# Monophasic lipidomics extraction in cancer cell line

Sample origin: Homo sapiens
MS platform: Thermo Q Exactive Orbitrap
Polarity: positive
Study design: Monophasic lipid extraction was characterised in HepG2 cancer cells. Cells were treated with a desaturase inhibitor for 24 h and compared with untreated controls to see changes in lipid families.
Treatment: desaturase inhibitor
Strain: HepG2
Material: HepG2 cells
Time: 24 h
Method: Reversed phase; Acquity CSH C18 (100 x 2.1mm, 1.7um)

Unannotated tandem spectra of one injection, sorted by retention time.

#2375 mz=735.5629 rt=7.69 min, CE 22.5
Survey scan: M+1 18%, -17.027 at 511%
HIGH [above 40% of base peak]: 184.073 | MID [10-40%]: 185.077 / 186.078 | LOW [below 10%]: 86.097 / 187.081 / 735.563

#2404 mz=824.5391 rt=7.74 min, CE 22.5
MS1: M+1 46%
HIGH [above 40% of base peak]: 639.537 | MID [10-40%]: 341.306 | LOW [below 10%]: 95.085 / 184.074 / 346.962 / 407.120

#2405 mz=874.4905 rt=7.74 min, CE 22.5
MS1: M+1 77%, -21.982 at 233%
HIGH [above 40% of base peak]: 223.971 / 367.194 | MID [10-40%]: 285.235 / 484.847 / 488.402 / 695.464 / 754.538 / 766.396 / 787.457 | LOW [below 10%]: 222.937

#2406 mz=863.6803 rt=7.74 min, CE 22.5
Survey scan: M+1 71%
HIGH [above 40% of base peak]: 184.073 / 603.534 | MID [10-40%]: 678.558 / 732.552 | LOW [below 10%]: 67.059 / 81.070 / 95.085 / 109.101 / 265.250 / 339.289

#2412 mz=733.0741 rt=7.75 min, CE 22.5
HIGH [above 40% of base peak]: 184.073 | LOW [below 10%]: 185.077

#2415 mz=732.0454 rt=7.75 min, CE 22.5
HIGH [above 40% of base peak]: 184.073

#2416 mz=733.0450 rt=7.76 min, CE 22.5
HIGH [above 40% of base peak]: 184.073 | LOW [below 10%]: 185.077

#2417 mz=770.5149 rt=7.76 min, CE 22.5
HIGH [above 40% of base peak]: 184.073 | LOW [below 10%]: 86.096

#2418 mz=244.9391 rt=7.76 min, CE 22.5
HIGH [above 40% of base peak]: 91.234 | MID [10-40%]: 123.375 / 141.981 / 164.829 | LOW [below 10%]: 52.655 / 53.675 / 53.842 / 66.282 / 108.495 / 145.610

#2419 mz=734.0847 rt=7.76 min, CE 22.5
HIGH [above 40% of base peak]: 184.073 | MID [10-40%]: 185.077

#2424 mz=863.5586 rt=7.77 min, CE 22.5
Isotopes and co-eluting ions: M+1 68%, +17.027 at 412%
HIGH [above 40% of base peak]: 184.073 / 603.535 | MID [10-40%]: 678.553 | LOW [below 10%]: 81.070 / 83.086 / 95.086 / 109.101 / 135.117 / 265.253 / 732.557

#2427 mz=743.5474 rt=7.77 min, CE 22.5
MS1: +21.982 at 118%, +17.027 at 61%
HIGH [above 40% of base peak]: 184.073 | MID [10-40%]: 146.982 / 571.472 / 695.464 | LOW [below 10%]: 86.096 / 549.485 / 732.551

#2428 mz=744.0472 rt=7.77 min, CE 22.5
HIGH [above 40% of base peak]: 184.073 | LOW [below 10%]: 86.096 / 146.982 / 196.074 / 549.487 / 571.470 / 695.462 / 732.552

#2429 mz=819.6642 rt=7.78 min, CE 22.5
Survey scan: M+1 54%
HIGH [above 40% of base peak]: 184.073 | MID [10-40%]: 732.552

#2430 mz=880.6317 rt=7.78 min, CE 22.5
HIGH [above 40% of base peak]: 603.535 | LOW [below 10%]: 67.060 / 95.085 / 265.253 / 339.289 / 538.519 / 556.530

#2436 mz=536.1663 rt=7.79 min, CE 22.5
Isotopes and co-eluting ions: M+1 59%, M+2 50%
HIGH [above 40% of base peak]: 299.062 | MID [10-40%]: 149.045 / 167.055 / 281.050 / 359.028 / 415.036 / 503.108 | LOW [below 10%]: 223.064 / 239.094 / 344.976

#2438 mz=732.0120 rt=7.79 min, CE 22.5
HIGH [above 40% of base peak]: 184.073

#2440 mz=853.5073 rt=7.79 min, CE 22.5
HIGH [above 40% of base peak]: 755.538 | MID [10-40%]: 146.982 / 572.471 / 695.465 / 696.463 / 754.532 | LOW [below 10%]: 86.096 / 184.074 / 550.493 / 577.520

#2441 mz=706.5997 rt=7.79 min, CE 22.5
HIGH [above 40% of base peak]: 184.073

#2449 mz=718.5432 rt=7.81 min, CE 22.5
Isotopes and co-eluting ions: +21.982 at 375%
HIGH [above 40% of base peak]: 184.073 | MID [10-40%]: 549.489 | LOW [below 10%]: 91.231 / 91.238 / 718.535

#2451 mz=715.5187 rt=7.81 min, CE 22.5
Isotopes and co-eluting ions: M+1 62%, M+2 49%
HIGH [above 40% of base peak]: 574.491 | MID [10-40%]: 313.274 / 314.276 / 573.488 | LOW [below 10%]: 71.086 / 81.070 / 285.242 / 286.246

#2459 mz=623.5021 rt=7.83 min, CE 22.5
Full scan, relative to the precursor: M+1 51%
HIGH [above 40% of base peak]: 623.504 | LOW [below 10%]: 57.071 / 67.055 / 71.086 / 81.070 / 93.070 / 95.086 / 133.101 / 239.239 / 445.403

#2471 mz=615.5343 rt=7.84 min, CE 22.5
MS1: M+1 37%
HIGH [above 40% of base peak]: 615.533 | MID [10-40%]: 57.070 | LOW [below 10%]: 67.055 / 71.086 / 95.086 / 97.962 / 123.117 / 140.169 / 321.941 / 534.078

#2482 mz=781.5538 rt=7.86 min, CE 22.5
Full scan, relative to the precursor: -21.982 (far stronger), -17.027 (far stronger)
HIGH [above 40% of base peak]: 184.073 | LOW [below 10%]: 86.096 / 146.982 / 598.488 / 722.481 / 781.555

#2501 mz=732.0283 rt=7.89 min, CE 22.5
HIGH [above 40% of base peak]: 184.073

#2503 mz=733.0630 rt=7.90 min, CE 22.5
HIGH [above 40% of base peak]: 184.073 | LOW [below 10%]: 185.077

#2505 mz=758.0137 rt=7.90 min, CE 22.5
HIGH [above 40% of base peak]: 184.073

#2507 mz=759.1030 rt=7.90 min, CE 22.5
HIGH [above 40% of base peak]: 184.073 | LOW [below 10%]: 185.077

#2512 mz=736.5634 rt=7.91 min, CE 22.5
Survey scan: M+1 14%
HIGH [above 40% of base peak]: 184.073 / 185.077 / 186.078 | LOW [below 10%]: 86.096 / 187.081 / 736.569

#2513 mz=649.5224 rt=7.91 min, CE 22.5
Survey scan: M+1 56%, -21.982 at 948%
HIGH [above 40% of base peak]: 649.516 | MID [10-40%]: 62.937 / 65.088 / 149.132 / 250.082 / 257.119 / 565.410

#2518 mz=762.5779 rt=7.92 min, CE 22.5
HIGH [above 40% of base peak]: 577.519 | LOW [below 10%]: 83.086 / 95.086 / 109.101 / 184.073 / 185.077 / 186.078 / 239.237 / 265.253 / 352.285

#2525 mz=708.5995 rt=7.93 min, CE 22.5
HIGH [above 40% of base peak]: 184.073 | MID [10-40%]: 185.077 / 186.078 | LOW [below 10%]: 187.081

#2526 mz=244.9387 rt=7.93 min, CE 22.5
HIGH [above 40% of base peak]: 91.235 | LOW [below 10%]: 72.994 / 78.877 / 93.704 / 96.388 / 109.343 / 121.774 / 136.706 / 165.773 / 198.388

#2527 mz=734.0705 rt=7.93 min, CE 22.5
HIGH [above 40% of base peak]: 184.073 | MID [10-40%]: 185.077

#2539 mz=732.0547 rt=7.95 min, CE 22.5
HIGH [above 40% of base peak]: 184.073

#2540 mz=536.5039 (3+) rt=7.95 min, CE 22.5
HIGH [above 40% of base peak]: 262.253 / 518.493 | MID [10-40%]: 280.264 / 299.062 / 500.482 | LOW [below 10%]: 250.253 / 415.037 / 488.481

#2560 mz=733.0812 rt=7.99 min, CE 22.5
HIGH [above 40% of base peak]: 184.073 | LOW [below 10%]: 185.077

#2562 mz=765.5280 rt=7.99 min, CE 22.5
HIGH [above 40% of base peak]: 184.073 / 580.530 / 624.507 | MID [10-40%]: 185.077 / 577.520 / 578.524 / 579.524 / 623.502 | LOW [below 10%]: 109.101 / 624.413

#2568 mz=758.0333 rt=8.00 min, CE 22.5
HIGH [above 40% of base peak]: 184.073

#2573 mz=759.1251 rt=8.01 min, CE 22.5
HIGH [above 40% of base peak]: 184.073 | LOW [below 10%]: 185.077

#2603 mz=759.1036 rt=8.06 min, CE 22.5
HIGH [above 40% of base peak]: 184.073 | LOW [below 10%]: 185.077

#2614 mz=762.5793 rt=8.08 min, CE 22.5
HIGH [above 40% of base peak]: 577.519 | MID [10-40%]: 184.073 / 185.077 / 621.485 | LOW [below 10%]: 95.086 / 97.101 / 164.008 / 186.078 / 341.305 / 719.461

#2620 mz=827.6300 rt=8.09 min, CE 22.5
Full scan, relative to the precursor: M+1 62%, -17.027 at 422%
HIGH [above 40% of base peak]: 88.112 / 599.503 | MID [10-40%]: 313.273 / 628.540 | LOW [below 10%]: 114.085 / 184.074 / 341.307 / 342.308 / 625.994

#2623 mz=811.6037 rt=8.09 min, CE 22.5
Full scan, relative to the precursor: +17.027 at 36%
HIGH [above 40% of base peak]: 184.073 | MID [10-40%]: 185.077 / 341.305 / 627.535 | LOW [below 10%]: 186.078 / 811.604

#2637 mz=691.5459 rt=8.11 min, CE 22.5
HIGH [above 40% of base peak]: 550.491 | MID [10-40%]: 184.073 | LOW [below 10%]: 95.085 / 185.077 / 549.487 / 576.507

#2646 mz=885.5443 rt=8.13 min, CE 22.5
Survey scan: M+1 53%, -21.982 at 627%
HIGH [above 40% of base peak]: 184.073 / 283.019 | MID [10-40%]: 603.534 / 625.512 / 885.541 | LOW [below 10%]: 88.037 / 174.098 / 185.078 / 385.120 / 784.574

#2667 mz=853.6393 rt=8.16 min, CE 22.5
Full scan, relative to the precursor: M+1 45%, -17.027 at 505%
HIGH [above 40% of base peak]: 88.112 / 625.518 | MID [10-40%]: 339.289 | LOW [below 10%]: 184.073 / 370.237 / 483.299 / 485.446 / 625.419 / 696.462 / 755.530

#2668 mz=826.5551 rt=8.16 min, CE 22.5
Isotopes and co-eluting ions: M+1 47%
HIGH [above 40% of base peak]: 341.303 / 627.533 | MID [10-40%]: 67.976 / 93.011 / 167.157 / 402.107 / 588.927 / 589.622 / 641.544 / 792.857

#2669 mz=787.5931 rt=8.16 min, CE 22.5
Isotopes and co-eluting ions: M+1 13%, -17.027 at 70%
HIGH [above 40% of base peak]: 184.073 | MID [10-40%]: 185.077 / 186.078 | LOW [below 10%]: 187.081 / 603.535 / 787.594

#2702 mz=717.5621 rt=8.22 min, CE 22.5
HIGH [above 40% of base peak]: 576.507 | MID [10-40%]: 184.073 | LOW [below 10%]: 64.057 / 81.070 / 83.086 / 95.086 / 185.077 / 575.504

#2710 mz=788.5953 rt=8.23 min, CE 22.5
HIGH [above 40% of base peak]: 603.535 | MID [10-40%]: 184.073 | LOW [below 10%]: 67.060 / 81.070 / 95.085 / 164.008 / 185.077 / 186.078 / 350.269 / 647.501

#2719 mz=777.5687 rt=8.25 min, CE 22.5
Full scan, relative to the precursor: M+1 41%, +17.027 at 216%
HIGH [above 40% of base peak]: 184.073 / 339.289 / 341.305 / 592.537 | MID [10-40%]: 591.534 | LOW [below 10%]: 86.097 / 146.982 / 185.077 / 209.922 / 549.486

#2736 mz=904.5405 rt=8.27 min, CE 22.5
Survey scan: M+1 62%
HIGH [above 40% of base peak]: 623.499 / 747.494 / 806.567 | MID [10-40%]: 86.096 / 146.982 / 627.532 | LOW [below 10%]: 296.860 / 384.240 / 508.309 / 543.603

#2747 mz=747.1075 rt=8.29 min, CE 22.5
HIGH [above 40% of base peak]: 184.073 | LOW [below 10%]: 185.077

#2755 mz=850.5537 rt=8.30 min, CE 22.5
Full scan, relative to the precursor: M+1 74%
HIGH [above 40% of base peak]: 184.074 / 665.551 | MID [10-40%]: 792.570 | LOW [below 10%]: 148.834 / 240.067 / 355.322 / 488.473 / 777.998 / 781.101 / 801.371

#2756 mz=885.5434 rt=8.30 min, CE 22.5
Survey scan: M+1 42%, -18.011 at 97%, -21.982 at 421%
HIGH [above 40% of base peak]: 184.073 / 283.019 | MID [10-40%]: 625.520 / 885.534 | LOW [below 10%]: 318.087 / 340.016 / 420.927 / 603.531 / 784.576 / 787.504

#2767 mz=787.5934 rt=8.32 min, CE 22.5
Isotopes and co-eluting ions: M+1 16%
HIGH [above 40% of base peak]: 184.073 | MID [10-40%]: 185.077 / 186.078 | LOW [below 10%]: 187.081 / 603.537 / 787.595

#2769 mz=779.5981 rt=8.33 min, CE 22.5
HIGH [above 40% of base peak]: 184.073 / 638.522 | MID [10-40%]: 185.077 / 779.599 | LOW [below 10%]: 70.947 / 637.521

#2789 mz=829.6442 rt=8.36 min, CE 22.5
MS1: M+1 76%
HIGH [above 40% of base peak]: 601.519 | MID [10-40%]: 88.112 / 184.074 | LOW [below 10%]: 60.036 / 67.881 / 102.127 / 228.947 / 314.247 / 430.955 / 601.090

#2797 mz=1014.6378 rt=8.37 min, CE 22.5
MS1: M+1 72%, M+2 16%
HIGH [above 40% of base peak]: 264.268 / 574.556 / 592.566 | MID [10-40%]: 562.553 / 916.672 | LOW [below 10%]: 236.237 / 452.932 / 576.569 / 721.083 / 775.908

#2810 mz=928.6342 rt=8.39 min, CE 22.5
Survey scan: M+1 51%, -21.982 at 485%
HIGH [above 40% of base peak]: 928.632 | LOW [below 10%]: 300.982 / 401.023 / 686.762

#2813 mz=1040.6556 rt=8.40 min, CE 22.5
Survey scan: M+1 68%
HIGH [above 40% of base peak]: 600.573 / 618.579 | MID [10-40%]: 194.992 / 206.844 / 264.270 / 478.428 / 588.571 / 822.456 / 917.734 / 942.672

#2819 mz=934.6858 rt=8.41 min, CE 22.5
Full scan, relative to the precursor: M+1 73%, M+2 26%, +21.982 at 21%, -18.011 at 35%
HIGH [above 40% of base peak]: 264.268 / 574.552 / 592.566 / 656.565 / 657.572 | MID [10-40%]: 236.237 / 562.549 / 603.385 / 655.568 / 868.029

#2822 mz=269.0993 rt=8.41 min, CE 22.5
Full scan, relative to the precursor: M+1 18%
HIGH [above 40% of base peak]: 269.099 | LOW [below 10%]: 55.051 / 64.051 / 88.000 / 116.143 / 132.006 / 149.023 / 169.187 / 186.063 / 241.069

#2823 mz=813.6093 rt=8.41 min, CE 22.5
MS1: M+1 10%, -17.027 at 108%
HIGH [above 40% of base peak]: 184.073 | MID [10-40%]: 185.077 / 186.078 / 629.550 | LOW [below 10%]: 86.096 / 628.539 / 813.614

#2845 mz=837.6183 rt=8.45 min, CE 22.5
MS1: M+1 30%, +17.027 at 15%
HIGH [above 40% of base peak]: 184.073 | MID [10-40%]: 185.077 / 207.998 | LOW [below 10%]: 86.096 / 209.001 / 630.549 / 652.534 / 653.551 / 837.606

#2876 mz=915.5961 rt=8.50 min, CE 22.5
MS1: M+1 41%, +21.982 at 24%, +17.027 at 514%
HIGH [above 40% of base peak]: 655.565 | MID [10-40%]: 184.074 | LOW [below 10%]: 71.086 / 95.086 / 305.920 / 315.268 / 341.308 / 528.688 / 587.667 / 784.579

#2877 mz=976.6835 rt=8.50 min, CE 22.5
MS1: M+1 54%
HIGH [above 40% of base peak]: 88.112

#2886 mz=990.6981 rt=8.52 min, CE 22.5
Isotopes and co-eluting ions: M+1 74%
HIGH [above 40% of base peak]: 102.128 | LOW [below 10%]: 74.062 / 87.990 / 270.200 / 593.781

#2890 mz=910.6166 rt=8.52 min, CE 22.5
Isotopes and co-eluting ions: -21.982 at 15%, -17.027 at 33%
HIGH [above 40% of base peak]: 283.019 / 630.555 / 631.558 / 632.560 / 633.564 | MID [10-40%]: 341.304 / 342.308 / 343.313 / 344.314 / 629.550

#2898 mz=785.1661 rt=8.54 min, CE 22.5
HIGH [above 40% of base peak]: 184.073 | LOW [below 10%]: 185.077

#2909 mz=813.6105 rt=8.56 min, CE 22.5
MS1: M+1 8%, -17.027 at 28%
HIGH [above 40% of base peak]: 184.073 | MID [10-40%]: 185.077 / 186.078 / 629.550 | LOW [below 10%]: 86.096 / 187.081 / 813.610

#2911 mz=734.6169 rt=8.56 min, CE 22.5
HIGH [above 40% of base peak]: 184.073 | LOW [below 10%]: 185.077

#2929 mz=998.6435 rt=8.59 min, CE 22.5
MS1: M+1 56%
HIGH [above 40% of base peak]: 236.237 / 264.268 / 576.572 / 900.680 | MID [10-40%]: 558.559 | LOW [below 10%]: 96.093 / 277.880 / 282.280 / 560.573

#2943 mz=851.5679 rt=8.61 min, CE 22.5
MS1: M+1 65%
HIGH [above 40% of base peak]: 184.073 | MID [10-40%]: 570.519 / 694.510 / 734.568 / 753.591 | LOW [below 10%]: 355.238 / 478.330 / 546.163 / 647.528 / 757.375

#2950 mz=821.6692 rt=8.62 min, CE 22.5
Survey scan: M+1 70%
HIGH [above 40% of base peak]: 184.073 | MID [10-40%]: 734.572

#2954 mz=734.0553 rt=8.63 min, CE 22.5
HIGH [above 40% of base peak]: 184.073

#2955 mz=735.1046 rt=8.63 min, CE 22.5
HIGH [above 40% of base peak]: 184.073 | LOW [below 10%]: 185.077

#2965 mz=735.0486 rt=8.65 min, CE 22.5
HIGH [above 40% of base peak]: 184.073 | LOW [below 10%]: 185.077

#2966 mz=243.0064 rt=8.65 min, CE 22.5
HIGH [above 40% of base peak]: 54.892 / 84.888 / 141.140

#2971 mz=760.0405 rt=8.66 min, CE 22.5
HIGH [above 40% of base peak]: 184.073

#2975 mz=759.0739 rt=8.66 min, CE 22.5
HIGH [above 40% of base peak]: 184.073 | LOW [below 10%]: 86.096 / 146.982 / 185.077 / 573.483 / 756.543

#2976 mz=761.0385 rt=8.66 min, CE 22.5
HIGH [above 40% of base peak]: 184.073 | LOW [below 10%]: 185.077

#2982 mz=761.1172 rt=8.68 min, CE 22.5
HIGH [above 40% of base peak]: 184.073 | LOW [below 10%]: 185.077

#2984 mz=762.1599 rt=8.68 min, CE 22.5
HIGH [above 40% of base peak]: 184.073 | MID [10-40%]: 185.077

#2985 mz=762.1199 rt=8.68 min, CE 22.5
HIGH [above 40% of base peak]: 184.073 | MID [10-40%]: 185.077

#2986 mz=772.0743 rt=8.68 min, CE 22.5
HIGH [above 40% of base peak]: 184.073 | LOW [below 10%]: 86.096 / 146.982 / 196.073 / 599.499 / 723.497 / 760.584

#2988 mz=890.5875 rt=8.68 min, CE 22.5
HIGH [above 40% of base peak]: 264.268 / 548.540 / 705.582 | MID [10-40%]: 236.237 / 282.279 / 530.529 / 630.554 / 872.639 | LOW [below 10%]: 252.268 / 254.246

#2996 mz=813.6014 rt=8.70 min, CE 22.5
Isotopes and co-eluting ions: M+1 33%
HIGH [above 40% of base peak]: 184.073 / 341.305 / 629.551 | MID [10-40%]: 185.077 / 186.078 | LOW [below 10%]: 69.950 / 71.086 / 93.070 / 95.085 / 376.284

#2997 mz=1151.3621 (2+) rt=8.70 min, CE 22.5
HIGH [above 40% of base peak]: 184.073 / 760.584 / 782.567 | MID [10-40%]: 599.505 / 723.489 / 783.575 / 1520.133 / 1521.143 | LOW [below 10%]: 761.586 / 1768.988

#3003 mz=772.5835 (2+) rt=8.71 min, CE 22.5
HIGH [above 40% of base peak]: 184.073 | MID [10-40%]: 196.073 / 772.584 | LOW [below 10%]: 146.982 / 600.504 / 723.489 / 724.498 / 782.563 / 783.574 / 784.574

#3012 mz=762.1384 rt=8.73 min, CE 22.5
HIGH [above 40% of base peak]: 184.073 | MID [10-40%]: 185.077

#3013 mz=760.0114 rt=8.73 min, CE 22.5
HIGH [above 40% of base peak]: 184.073

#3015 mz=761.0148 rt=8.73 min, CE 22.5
HIGH [above 40% of base peak]: 184.073 | LOW [below 10%]: 185.077

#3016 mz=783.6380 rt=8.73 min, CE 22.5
HIGH [above 40% of base peak]: 146.982 / 184.073 / 600.504 / 724.497 | MID [10-40%]: 86.096 / 578.520 | LOW [below 10%]: 147.985 / 577.519 / 599.504 / 723.495

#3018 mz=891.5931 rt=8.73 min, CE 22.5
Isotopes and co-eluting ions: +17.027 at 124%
HIGH [above 40% of base peak]: 184.073 / 706.584 | MID [10-40%]: 631.565 / 760.578 | LOW [below 10%]: 69.007 / 304.003 / 535.392 / 671.488

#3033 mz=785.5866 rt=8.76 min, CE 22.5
HIGH [above 40% of base peak]: 184.073

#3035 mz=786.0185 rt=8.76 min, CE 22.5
HIGH [above 40% of base peak]: 184.073

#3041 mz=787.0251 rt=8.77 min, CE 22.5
HIGH [above 40% of base peak]: 184.073 | LOW [below 10%]: 185.077

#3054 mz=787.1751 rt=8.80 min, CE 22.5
HIGH [above 40% of base peak]: 184.073 | LOW [below 10%]: 185.077

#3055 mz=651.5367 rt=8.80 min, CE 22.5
HIGH [above 40% of base peak]: 651.535 | MID [10-40%]: 57.070 / 60.064 / 67.902 / 74.937 / 85.102 / 91.054 / 95.085 / 196.001

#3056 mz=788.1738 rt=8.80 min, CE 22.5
HIGH [above 40% of base peak]: 184.073 | MID [10-40%]: 185.077

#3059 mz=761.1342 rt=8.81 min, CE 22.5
HIGH [above 40% of base peak]: 184.073 | LOW [below 10%]: 185.077

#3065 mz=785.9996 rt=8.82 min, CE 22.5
HIGH [above 40% of base peak]: 184.073

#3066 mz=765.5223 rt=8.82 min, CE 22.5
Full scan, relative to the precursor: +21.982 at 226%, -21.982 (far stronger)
HIGH [above 40% of base peak]: 164.008 / 184.073 / 185.077 / 186.078 / 624.503 | MID [10-40%]: 120.966 / 580.537 / 623.499 / 722.479 / 765.516

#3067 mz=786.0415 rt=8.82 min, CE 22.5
HIGH [above 40% of base peak]: 184.073

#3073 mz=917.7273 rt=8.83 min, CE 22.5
HIGH [above 40% of base peak]: 184.073 | MID [10-40%]: 786.604 | LOW [below 10%]: 150.920 / 169.131 / 228.200 / 551.649 / 657.749 / 854.747

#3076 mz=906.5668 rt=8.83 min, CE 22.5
HIGH [above 40% of base peak]: 625.518 / 749.507 / 808.582 | MID [10-40%]: 86.096 / 146.982 / 629.551 | LOW [below 10%]: 184.074 / 526.064 / 603.531 / 838.230

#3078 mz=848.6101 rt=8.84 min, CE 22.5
HIGH [above 40% of base peak]: 184.073 | MID [10-40%]: 198.089 | LOW [below 10%]: 142.994 / 155.168 / 248.250 / 334.176 / 456.953 / 517.259 / 641.414 / 761.583

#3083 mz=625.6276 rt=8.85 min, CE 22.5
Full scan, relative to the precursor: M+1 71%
HIGH [above 40% of base peak]: 88.112

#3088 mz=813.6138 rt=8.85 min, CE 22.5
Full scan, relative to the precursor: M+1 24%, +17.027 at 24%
HIGH [above 40% of base peak]: 184.073 | MID [10-40%]: 185.077 | LOW [below 10%]: 186.078 / 629.553 / 813.620

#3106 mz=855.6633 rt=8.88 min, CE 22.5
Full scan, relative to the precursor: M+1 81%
HIGH [above 40% of base peak]: 627.534 | MID [10-40%]: 88.112 / 339.290 | LOW [below 10%]: 100.900 / 127.111 / 147.924 / 775.064

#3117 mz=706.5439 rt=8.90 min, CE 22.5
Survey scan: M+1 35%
HIGH [above 40% of base peak]: 184.073 | MID [10-40%]: 565.517 | LOW [below 10%]: 136.036 / 206.222 / 521.808 / 544.926 / 550.178 / 551.376 / 551.503 / 577.519

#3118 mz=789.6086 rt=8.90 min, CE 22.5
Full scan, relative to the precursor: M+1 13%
HIGH [above 40% of base peak]: 184.073 | MID [10-40%]: 185.077 / 186.078 | LOW [below 10%]: 187.081 / 605.550 / 789.610

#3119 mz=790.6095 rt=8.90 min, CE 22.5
HIGH [above 40% of base peak]: 605.551 | LOW [below 10%]: 95.086 / 164.008 / 184.073 / 185.077 / 186.078 / 265.253 / 606.554 / 649.516 / 747.494

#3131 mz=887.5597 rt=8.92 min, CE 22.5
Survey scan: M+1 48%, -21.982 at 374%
HIGH [above 40% of base peak]: 283.019 | MID [10-40%]: 184.074 / 605.555 / 627.530 / 887.559 | LOW [below 10%]: 61.971 / 282.992 / 299.826 / 341.305 / 786.597

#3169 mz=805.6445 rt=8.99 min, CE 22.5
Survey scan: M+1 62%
HIGH [above 40% of base peak]: 577.519 | MID [10-40%]: 88.112 / 184.073 | LOW [below 10%]: 176.163 / 185.077 / 423.437 / 577.432

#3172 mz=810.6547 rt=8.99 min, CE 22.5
HIGH [above 40% of base peak]: 184.073 | LOW [below 10%]: 86.096 / 185.077
